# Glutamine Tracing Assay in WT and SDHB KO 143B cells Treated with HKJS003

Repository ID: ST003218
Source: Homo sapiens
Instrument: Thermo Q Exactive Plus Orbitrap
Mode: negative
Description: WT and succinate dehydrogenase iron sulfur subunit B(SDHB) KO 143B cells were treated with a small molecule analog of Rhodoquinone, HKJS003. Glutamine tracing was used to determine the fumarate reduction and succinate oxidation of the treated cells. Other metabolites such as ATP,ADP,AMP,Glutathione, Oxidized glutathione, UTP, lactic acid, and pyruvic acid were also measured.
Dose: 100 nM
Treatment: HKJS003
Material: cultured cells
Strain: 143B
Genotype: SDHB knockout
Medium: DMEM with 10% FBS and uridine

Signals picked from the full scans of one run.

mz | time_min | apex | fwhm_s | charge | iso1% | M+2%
179.055 | 7.36 | 1.0e6 | 16 | - | - | -
167.020 | 7.38 | 7.4e6 | 9 | 1 | 5 | -
134.894 | 7.38 | 7.4e5 | 35 | - | - | -
76.969 | 7.38 | 6.3e5 | 14 | - | - | -
78.918 | 7.38 | 6.1e5 | 17 | - | - | -
163.839 | 7.40 | 1.8e6 | 26 | - | - | -
283.030 | 7.40 | 1.7e6 | 10 | 1 | 5 | 4
319.007 | 7.40 | 8.9e5 | 7 | 1 | 15 | 32
80.916 | 7.40 | 7.4e5 | 17 | - | - | -
361.007 | 7.40 | 6.7e5 | 7 | 1 | 11 | 5
282.034 | 7.40 | 4.8e5 | 9 | - | - | -
208.934 | 7.43 | 3.7e6 | 12 | - | - | -
165.836 | 7.43 | 1.9e6 | 26 | - | - | -
210.931 | 7.43 | 1.6e6 | 12 | - | - | -
162.842 | 7.43 | 1.6e6 | 23 | - | - | -
164.839 | 7.43 | 1.5e6 | 23 | - | - | -
166.835 | 7.43 | 6.0e5 | 23 | - | - | -
167.833 | 7.43 | 5.8e5 | 26 | - | - | -
288.909 | 7.43 | 4.9e5 | 22 | - | - | -
164.038 | 7.43 | 4.1e5 | 16 | - | - | -
209.934 | 7.43 | 3.7e5 | 12 | - | - | -
245.043 | 7.43 | 4.0e6 | 9 | 1 | 6 | 2
89.023 | 7.48 | 5.9e6 | 12 | - | - | -
157.036 | 7.48 | 2.4e6 | 7 | 1 | 5 | -
128.891 | 7.48 | 2.2e6 | 7 | - | - | -
286.912 | 7.48 | 1.1e6 | 22 | - | - | -
172.957 | 7.48 | 4.3e5 | 25 | - | - | -
312.909 | 7.48 | 1.0e6 | 19 | 1 | 26 | 44
330.919 | 7.48 | 8.5e5 | 19 | 1 | 25 | 40
289.070 | 7.48 | 4.1e5 | 12 | - | - | -
92.927 | 7.50 | 3.2e6 | 23 | - | - | -
94.924 | 7.50 | 2.4e6 | 17 | - | - | -
78.958 | 7.50 | 3.8e5 | 20 | - | - | -
258.921 | 7.51 | 7.4e5 | 19 | - | - | -
285.046 | 7.53 | 1.9e6 | 13 | - | - | -
232.924 | 7.53 | 1.1e6 | 22 | - | - | -
96.921 | 7.53 | 4.1e5 | 23 | - | - | -
207.068 | 7.53 | 3.7e5 | 14 | - | - | -
284.049 | 7.53 | 4.5e5 | 13 | - | - | -
276.932 | 7.53 | 4.1e5 | 19 | - | - | -
217.048 | 7.55 | 7.3e6 | 16 | 1 | 7 | 33
181.071 | 7.55 | 1.6e6 | 16 | 1 | 7 | -
132.885 | 7.57 | 1.1e6 | 19 | 1 | 12 | -
246.057 | 7.57 | 5.6e5 | 20 | 1 | 11 | 1
98.966 | 7.60 | 2.5e6 | 17 | - | - | -
106.040 | 7.62 | 1.1e7 | 14 | 1 | 6 | -
131.035 | 7.62 | 1.7e6 | 12 | 1 | 6 | -
122.035 | 7.62 | 1.0e6 | 13 | - | - | -
157.051 | 7.62 | 1.0e6 | 27 | - | - | -
130.040 | 7.62 | 9.2e5 | 13 | - | - | -
136.051 | 7.62 | 8.8e5 | 13 | - | - | -
159.067 | 7.62 | 7.7e5 | 55 | - | - | -
93.008 | 7.62 | 7.4e5 | 12 | - | - | -
175.062 | 7.62 | 6.4e5 | 13 | - | - | -
107.024 | 7.62 | 6.2e5 | 12 | - | - | -
90.008 | 7.62 | 6.1e5 | 13 | - | - | -
91.029 | 7.62 | 5.7e5 | 9 | - | - | -
124.051 | 7.62 | 5.7e5 | 49 | - | - | -
165.040 | 7.62 | 5.3e5 | 17 | - | - | -
110.035 | 7.62 | 4.5e5 | 12 | - | - | -
172.062 | 7.62 | 4.4e5 | 14 | - | - | -
189.077 | 7.62 | 4.4e5 | 14 | - | - | -
198.078 | 7.62 | 4.2e5 | 13 | - | - | -
125.034 | 7.62 | 3.9e5 | 12 | - | - | -
187.062 | 7.62 | 3.8e5 | 12 | - | - | -
149.046 | 7.62 | 3.8e5 | 12 | - | - | -
202.073 | 7.62 | 3.7e5 | 12 | - | - | -
198.954 | 7.65 | 1.3e6 | 19 | - | - | -
128.034 | 7.67 | 2.0e6 | 13 | - | - | -
96.968 | 7.69 | 7.6e6 | 23 | 1 | 1 | 36
128.891 | 7.69 | 2.4e6 | 13 | 1 | 14 | 106
94.924 | 7.69 | 2.3e6 | 6 | - | - | -
112.984 | 7.69 | 5.4e5 | 26 | - | - | -
287.142 | 7.69 | 4.5e5 | 11 | - | - | -
252.942 | 7.69 | 4.3e5 | 18 | - | - | -
290.088 | 7.69 | 3.8e5 | 10 | 1 | 10 | -
283.030 | 7.72 | 1.5e6 | 6 | 1 | 4 | 2
280.104 | 7.72 | 7.8e5 | 7 | 1 | 12 | -
318.010 | 7.72 | 4.0e5 | 6 | - | - | -
319.007 | 7.72 | 1.6e6 | 6 | 1 | 15 | 30
361.007 | 7.72 | 6.7e5 | 5 | 1 | 13 | 4
215.032 | 7.74 | 7.4e7 | 9 | 1 | 7 | 34
89.023 | 7.74 | 8.1e6 | 17 | - | - | -
128.034 | 7.74 | 2.2e6 | 34 | 1 | 7 | -
308.099 | 7.74 | 1.1e6 | 6 | 1 | 9 | 2
275.054 | 7.74 | 7.0e5 | 7 | 1 | 7 | 28
113.023 | 7.79 | 6.4e5 | 6 | - | - | -
176.009 | 7.84 | 8.1e5 | 6 | - | - | -
200.053 | 7.86 | 4.6e5 | 9 | - | - | -
74.023 | 7.89 | 1.6e6 | 13 | - | - | -
101.023 | 7.89 | 9.2e5 | 10 | - | - | -
91.029 | 7.89 | 8.5e5 | 11 | - | - | -
136.050 | 7.89 | 6.8e5 | 6 | - | - | -
87.007 | 7.89 | 5.2e5 | 49 | - | - | -
164.071 | 7.89 | 4.3e5 | 114 | - | - | -
259.091 | 7.89 | 1.7e6 | 7 | 1 | 9 | 1
118.050 | 7.91 | 3.1e7 | 13 | 1 | 5 | -
298.114 | 7.91 | 1.1e7 | 10 | 1 | 11 | 3
132.056 | 7.91 | 1.5e6 | 6 | - | - | -
242.052 | 7.91 | 9.6e5 | 20 | 1 | 7 | -
